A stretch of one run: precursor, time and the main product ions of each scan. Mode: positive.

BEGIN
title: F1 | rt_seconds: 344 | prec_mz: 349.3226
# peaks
263.0419 3
264.9816 1
279.0755 1
287.0624 2
289.0046 19
290.0307 8
293.0681 1
302.9884 100
304.0096 20
305.0070 32
306.0311 5
306.9773 2
316.9468 2
318.9999 4
319.9359 3
320.9964 19
322.0045 2
329.1643 2
330.0327 1
331.0075 40
332.0807 9
333.0790 4
END

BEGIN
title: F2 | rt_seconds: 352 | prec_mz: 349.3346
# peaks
251.0193 6
275.0152 7
275.2799 4
289.0331 11
290.0122 14
303.0266 100
304.0123 20
304.9578 35
305.9353 9
307.0394 7
313.0358 6
319.9582 5
320.9758 38
321.9770 8
322.1227 5
328.9333 5
329.1962 7
330.1155 15
331.0330 68
332.0737 27
333.0256 8
345.0199 4
END

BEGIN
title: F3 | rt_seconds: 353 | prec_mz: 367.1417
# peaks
158.9641 4
202.9570 3
207.0780 3
218.9992 8
250.9964 5
264.0115 4
273.9907 5
277.1060 3
302.9926 33
305.0303 3
307.0009 3
308.0852 3
319.0275 5
321.0387 77
322.0355 18
331.0159 84
331.9831 20
333.0129 7
347.0468 10
348.0456 6
349.0250 100
350.0342 24
END

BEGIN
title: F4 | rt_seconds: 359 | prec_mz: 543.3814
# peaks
167.9985 1
192.9571 2
253.0364 10
278.9829 1
320.1484 1
338.0575 12
340.2107 1
398.0869 100
399.1237 20
400.0127 2
423.0533 1
483.1743 5
484.1988 2
516.2832 1
524.0833 1
526.1760 2
527.1042 1
END

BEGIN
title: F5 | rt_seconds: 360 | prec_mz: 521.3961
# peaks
349.1916 2
358.1065 12
359.1014 5
360.2091 2
372.0968 1
376.0842 3
407.9507 2
417.0218 2
443.2142 4
444.0866 2
462.0750 2
463.2271 1
475.1399 4
476.0892 2
491.2322 2
502.0251 2
502.5039 2
503.1487 100
503.5811 2
504.1201 19
505.0600 3
513.4911 2
END

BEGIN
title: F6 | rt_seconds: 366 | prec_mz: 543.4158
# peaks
168.0003 3
222.0074 3
253.0545 8
317.0333 5
338.0789 7
398.1150 100
399.1378 16
400.0731 5
414.9996 5
483.1108 8
485.9510 6
497.2381 3
498.1364 3
505.8781 3
508.9879 3
515.1796 4
524.0782 6
525.0872 10
526.1140 12
526.7383 3
527.1886 6
533.0460 3
END

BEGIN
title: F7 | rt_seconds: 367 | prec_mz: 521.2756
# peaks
358.0848 17
359.1915 3
377.0803 3
390.1171 5
391.1889 5
443.2489 5
457.0452 16
460.0549 3
461.2640 5
475.2303 4
476.1777 3
479.9240 4
485.1817 5
493.1687 5
497.1818 4
498.8309 4
501.4125 4
502.0266 12
502.3372 8
503.1461 100
504.1129 28
504.9705 6
END

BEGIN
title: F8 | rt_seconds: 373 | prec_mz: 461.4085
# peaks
207.0109 13
281.9934 4
291.0007 5
308.9670 4
316.0723 36
318.0232 10
334.0767 32
335.0660 5
336.0218 24
386.1447 4
400.0963 5
405.0402 8
418.0576 12
419.0705 8
433.1839 32
434.2154 11
436.0130 23
442.1696 8
443.1427 100
443.8521 7
444.1277 17
445.0981 11
END

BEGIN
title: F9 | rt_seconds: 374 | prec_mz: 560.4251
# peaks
195.1492 32
223.0999 48
251.0443 19
313.0017 6
416.1379 9
470.1142 8
499.0602 9
501.2137 9
502.1240 6
513.2142 16
515.2273 8
516.2023 7
523.1760 8
524.2311 31
525.1798 11
532.1373 8
541.1569 38
542.1788 100
542.8097 7
543.1875 49
544.1681 17
551.8048 7
END

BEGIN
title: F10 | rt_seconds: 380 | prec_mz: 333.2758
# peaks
263.0185 5
287.0511 3
289.0138 100
290.0373 18
291.0331 9
291.9952 2
304.0662 3
305.0323 92
306.0479 19
307.0467 4
314.9702 8
316.0292 1
END

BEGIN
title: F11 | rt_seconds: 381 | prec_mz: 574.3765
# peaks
181.1693 7
209.1729 39
210.1418 5
237.1038 88
238.0883 15
265.0561 16
265.8939 5
283.1566 3
333.9871 3
368.1075 3
398.1017 7
399.1297 2
428.1249 9
429.1505 2
510.1596 3
537.7981 2
538.2338 22
539.2935 3
555.1387 6
556.1902 100
557.2168 26
558.1668 6
END

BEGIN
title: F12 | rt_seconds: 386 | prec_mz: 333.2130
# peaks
157.8342 1
166.9909 2
223.0842 1
243.3054 2
263.0142 3
263.1812 1
287.0551 5
287.8831 1
288.9857 100
290.0396 11
290.9670 9
291.9669 2
297.1530 2
302.9988 4
303.9975 7
305.0073 84
306.0238 13
306.9986 3
313.1735 4
314.9901 13
315.9827 1
325.8657 1
END

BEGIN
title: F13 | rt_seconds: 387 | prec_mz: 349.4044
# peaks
263.0762 3
276.2052 2
288.9897 15
290.0303 4
291.0088 1
302.9873 100
304.0291 20
305.0121 12
305.9940 1
306.9011 1
315.0321 5
319.0455 2
320.9993 13
322.0386 3
322.9845 1
329.9946 1
331.0001 38
332.0220 15
333.0507 5
END

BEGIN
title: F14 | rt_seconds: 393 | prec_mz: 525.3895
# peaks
168.0239 1
193.1136 1
236.0843 2
253.0404 12
254.0925 1
320.0741 3
338.0662 10
339.1437 1
380.1023 44
381.1080 6
398.1063 100
399.1109 16
400.1052 3
465.1955 3
466.2359 2
482.9906 1
497.1956 3
506.0999 1
507.1723 1
509.2392 1
END

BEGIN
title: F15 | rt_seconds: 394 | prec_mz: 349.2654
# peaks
190.9851 8
235.1491 9
249.0300 8
289.0432 24
290.0445 7
303.0114 100
303.9363 13
304.9839 36
305.8574 9
306.9792 19
314.1708 8
314.9902 19
316.0870 10
318.9389 8
320.0425 11
320.9902 50
329.1769 30
330.1127 17
330.9918 73
332.0200 67
333.0007 12
337.0093 6
END

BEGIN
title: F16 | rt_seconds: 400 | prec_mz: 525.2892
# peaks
168.0961 2
236.0052 1
253.0449 15
253.9991 3
266.0853 1
271.0545 2
317.1932 1
338.0623 9
380.1025 28
381.0673 5
398.1089 100
399.1244 16
400.1124 4
465.1500 6
466.1721 2
488.1785 1
493.7452 1
496.0569 1
497.1316 2
506.0196 2
507.2313 5
509.1898 1
END

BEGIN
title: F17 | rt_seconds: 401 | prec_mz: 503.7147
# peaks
230.9998 10
249.0250 11
299.9704 6
316.1449 8
317.9939 24
351.0377 8
358.1255 100
359.1124 23
360.0467 22
376.1711 28
378.0249 70
418.0467 6
443.1438 47
444.1496 11
460.0474 7
461.1534 40
462.0925 10
475.1369 64
476.2104 22
478.0497 14
485.0161 8
487.1661 9
END

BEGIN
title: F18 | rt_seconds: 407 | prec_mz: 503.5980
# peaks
153.0267 4
231.0403 3
249.1040 5
316.0725 4
318.0122 5
358.1091 100
359.1168 20
360.0657 8
376.1124 8
377.0407 3
377.9893 27
418.0948 3
443.1204 21
444.1219 9
461.1454 21
462.1723 4
475.1802 39
476.1418 8
477.1858 3
478.0801 4
485.1341 3
487.0284 3
END

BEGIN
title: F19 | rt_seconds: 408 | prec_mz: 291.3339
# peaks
123.1427 14
135.1408 6
159.0739 7
164.9903 5
166.9412 8
181.0294 6
193.0461 16
194.9179 29
205.0102 8
209.1104 7
213.0440 9
215.0219 5
218.0298 6
244.0767 5
245.0325 13
245.9382 5
255.0571 8
267.7720 6
271.1688 10
272.1683 43
273.0987 100
274.0232 8
END

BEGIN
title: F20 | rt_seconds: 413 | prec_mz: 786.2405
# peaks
657.9887 39
658.9931 49
659.9607 45
660.9505 40
661.9330 39
662.9514 31
675.9482 44
676.8997 38
685.9316 59
687.0489 55
688.0154 37
688.9030 35
690.9481 47
703.9908 48
704.9828 30
706.0087 32
721.9157 48
722.9671 40
739.9766 100
740.9950 40
768.0228 64
769.0660 31
END

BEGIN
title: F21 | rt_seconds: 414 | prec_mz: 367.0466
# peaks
265.0426 5
275.0404 13
276.0683 5
278.0198 2
278.9827 7
292.9840 2
301.9744 3
303.0153 43
304.0309 9
304.9779 20
306.0168 6
319.0087 100
320.0273 20
321.0288 14
321.9847 5
329.1164 3
330.9924 7
333.9799 9
334.9660 3
336.9971 4
347.9952 3
349.0177 4
END

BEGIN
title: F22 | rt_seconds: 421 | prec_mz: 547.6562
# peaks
207.9306 2
233.0071 6
234.9342 3
275.0670 2
292.9290 5
294.9135 4
299.9984 2
301.9986 3
335.0145 2
360.0057 20
361.0121 2
362.0079 7
420.0444 100
421.0630 20
422.0312 35
460.0571 11
461.0211 3
461.9880 3
513.0518 2
520.2277 1
528.2003 2
529.9824 2
END

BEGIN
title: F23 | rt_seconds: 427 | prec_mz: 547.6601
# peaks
209.9211 1
232.9500 9
233.8989 2
234.8702 5
292.9241 6
294.9155 4
299.9183 3
333.0425 2
359.9985 25
360.9785 3
362.0420 11
414.9709 2
420.0215 100
421.0089 19
421.9941 40
460.0439 13
461.1327 1
462.0199 6
519.9786 2
528.2749 2
530.0718 2
531.1708 3
END

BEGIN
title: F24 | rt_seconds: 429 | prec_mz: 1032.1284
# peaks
333.0312 1
359.9888 4
420.0181 15
421.0484 3
422.0291 3
460.0502 2
547.0590 100
548.0609 22
549.0272 17
END

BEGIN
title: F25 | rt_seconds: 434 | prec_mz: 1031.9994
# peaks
332.9940 2
360.0418 5
420.0457 16
421.0155 3
460.0042 2
547.0618 100
548.0141 22
549.0341 6
END

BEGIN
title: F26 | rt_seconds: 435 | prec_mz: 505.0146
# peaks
281.9809 5
318.0175 18
319.0742 5
319.9904 7
349.1241 7
358.0920 19
360.0051 7
361.0262 5
378.0313 100
379.0272 16
380.0191 30
443.2562 6
444.1788 5
461.1512 6
463.9936 18
469.2933 5
475.1259 11
478.9753 5
481.8545 5
484.9556 6
485.2278 5
487.2415 20
END

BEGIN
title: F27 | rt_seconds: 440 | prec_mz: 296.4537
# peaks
109.1156 4
123.1218 4
126.0024 3
137.0773 5
147.1161 4
154.1133 6
158.0975 3
168.1736 8
172.0905 19
173.1137 7
180.0133 8
186.0681 4
191.1189 3
198.0791 5
209.1199 4
221.1271 5
249.0429 3
261.2136 6
277.1717 60
278.2003 100
279.2224 24
280.0726 5
END

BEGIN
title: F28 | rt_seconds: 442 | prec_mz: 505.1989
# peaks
290.1127 30
317.9823 19
358.0708 38
377.9898 100
379.0553 29
380.1131 72
443.0934 31
444.1220 19
452.2169 18
460.2000 19
463.9492 34
467.2766 16
469.1825 31
475.2596 27
485.1092 18
485.3166 19
486.2325 55
486.9853 32
487.2300 40
487.9679 18
489.1133 32
503.3727 23
END

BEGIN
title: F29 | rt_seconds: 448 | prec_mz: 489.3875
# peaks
251.1642 16
279.1982 63
327.1302 11
353.0689 12
419.2046 11
424.1392 13
430.1067 13
431.0906 10
435.2441 16
444.2109 17
446.1213 11
452.1604 12
453.1819 31
454.2683 20
455.2401 20
460.1071 13
461.0433 13
470.1758 62
471.2454 100
472.1694 36
473.1761 24
479.7133 12
END

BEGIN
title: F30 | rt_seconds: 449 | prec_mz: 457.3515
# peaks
283.1749 17
291.0987 11
299.0625 10
301.0915 14
311.2236 22
313.0803 11
329.1337 18
331.0125 11
369.1441 19
381.2278 17
403.2990 17
411.1397 22
419.2403 20
421.2948 31
422.3067 14
425.1460 18
428.0202 11
429.1299 10
437.2091 46
438.2772 37
439.2451 100
440.2243 30
END

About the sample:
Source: Fungi
MS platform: amaZon X
Preparation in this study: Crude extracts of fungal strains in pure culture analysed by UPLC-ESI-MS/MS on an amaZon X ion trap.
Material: crude extract of pure fungal culture
Setting: root endosphere isolate
Method: UPLC-ESI-MS/MS, amaZon X
Data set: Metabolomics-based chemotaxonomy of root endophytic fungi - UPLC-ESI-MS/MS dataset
